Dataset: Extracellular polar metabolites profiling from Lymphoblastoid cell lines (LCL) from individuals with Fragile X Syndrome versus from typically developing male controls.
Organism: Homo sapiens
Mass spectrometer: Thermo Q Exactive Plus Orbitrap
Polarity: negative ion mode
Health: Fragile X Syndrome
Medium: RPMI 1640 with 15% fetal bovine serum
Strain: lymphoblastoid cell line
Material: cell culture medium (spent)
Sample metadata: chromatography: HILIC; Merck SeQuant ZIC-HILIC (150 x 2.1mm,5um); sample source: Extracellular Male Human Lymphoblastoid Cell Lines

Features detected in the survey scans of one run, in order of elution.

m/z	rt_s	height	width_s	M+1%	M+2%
296.885	439	2.1e5	13	-	-
292.888	439	1.8e5	11	4	100
167.012	439	1.1e5	10	-	-
152.871	439	9.7e4	27	-	-
299.685	439	9.3e4	10	-	-
487.000	439	5.9e4	14	51	31
299.883	439	4.1e4	11	-	-
298.887	439	2.7e5	13	-	-
248.945	440	3.9e5	9	1	-
136.897	440	3.0e5	33	-	-
253.737	440	2.9e5	13	-	-
295.887	440	1.9e5	13	-	-
251.739	440	1.5e5	11	-	-
297.887	440	1.4e5	10	-	-
300.889	440	1.2e5	6	-	-
89.026	440	1.1e5	9	-	-
164.038	440	1.0e5	13	-	-
134.843	440	8.1e4	20	-	-
297.687	440	7.8e4	11	-	-
134.906	440	7.3e4	13	-	-
369.110	440	7.2e4	16	13	-
277.074	440	5.6e4	26	-	-
303.936	440	5.6e4	11	-	-
484.999	440	4.8e4	13	-	-
298.687	440	4.7e4	14	-	-
142.050	440	4.4e4	6	-	-
296.689	440	4.2e4	13	-	-
232.801	440	1.1e5	17	-	-
336.914	441	3.8e5	7	6	93
246.947	441	3.2e5	10	-	-
134.899	441	3.2e5	11	-	-
255.735	441	2.5e5	12	-	-
236.799	441	2.2e5	13	-	-
254.737	441	1.9e5	7	-	-
234.803	441	1.8e5	13	-	-
169.833	441	1.7e5	11	-	-
228.803	441	1.5e5	14	-	-
124.014	441	8.7e4	10	-	-
257.732	441	8.4e4	6	-	-
134.944	441	8.0e4	17	-	-
134.902	441	6.7e4	11	-	-
327.897	441	6.4e4	7	-	-
305.936	441	4.9e4	9	-	-
339.913	442	3.5e5	10	-	-
341.913	442	2.6e5	10	-	-
344.914	442	1.7e5	9	7	46
238.801	442	8.1e4	9	-	-
306.936	442	7.8e4	10	-	-
132.867	443	3.1e5	14	-	-
252.739	443	2.7e5	10	-	-
212.782	443	2.3e5	11	-	-
197.022	443	2.0e5	11	-	-
231.803	443	1.8e5	14	-	-
235.800	443	1.3e5	5	-	-
183.015	443	1.3e5	11	-	-
250.741	443	1.1e5	8	-	-
156.865	443	1.1e5	11	-	-
138.066	443	9.6e4	7	-	-
205.052	443	9.2e4	9	-	-
353.090	443	9.1e4	7	13	-
256.733	443	8.9e4	11	-	-
122.024	443	8.1e4	7	-	-
139.014	443	7.6e4	6	-	-
157.862	443	7.4e4	14	-	-
343.910	443	7.2e4	9	-	-
304.935	443	6.9e4	9	-	-
238.796	443	6.0e4	19	-	-
199.019	443	5.6e4	7	-	-
254.883	443	5.0e4	6	-	-
308.938	443	5.0e4	7	-	-
330.894	443	4.4e4	4	-	-
300.937	443	4.4e4	10	-	-
382.956	443	4.2e4	6	-	-
555.156	443	4.2e4	6	-	-
326.896	443	5.2e4	10	-	-
325.897	443	4.4e4	11	-	-
245.114	444	1.5e5	12	-	-
362.957	444	1.5e5	6	25	81
471.079	444	1.2e5	8	24	-
214.779	444	7.7e4	9	-	-
322.898	444	7.1e4	9	-	-
187.041	444	6.9e4	9	-	-
470.083	444	5.6e4	7	-	-
324.896	444	5.2e4	10	-	-
221.012	444	4.6e4	4	-	-
282.034	445	3.8e5	9	-	-
318.010	445	1.2e5	10	-	-
438.985	445	4.9e4	9	-	-
134.888	446	2.9e5	9	-	-
361.008	446	2.5e5	7	12	5
134.900	446	1.6e5	13	-	-
236.963	446	1.2e5	10	-	-
172.841	446	1.2e5	16	-	-
328.897	446	8.1e4	10	-	-
127.075	446	6.7e4	16	-	-
239.003	446	5.7e4	7	-	-
111.055	446	5.5e4	6	-	-
290.991	446	5.4e4	10	-	-
182.824	447	4.0e5	13	-	-
180.826	447	2.0e5	13	-	-
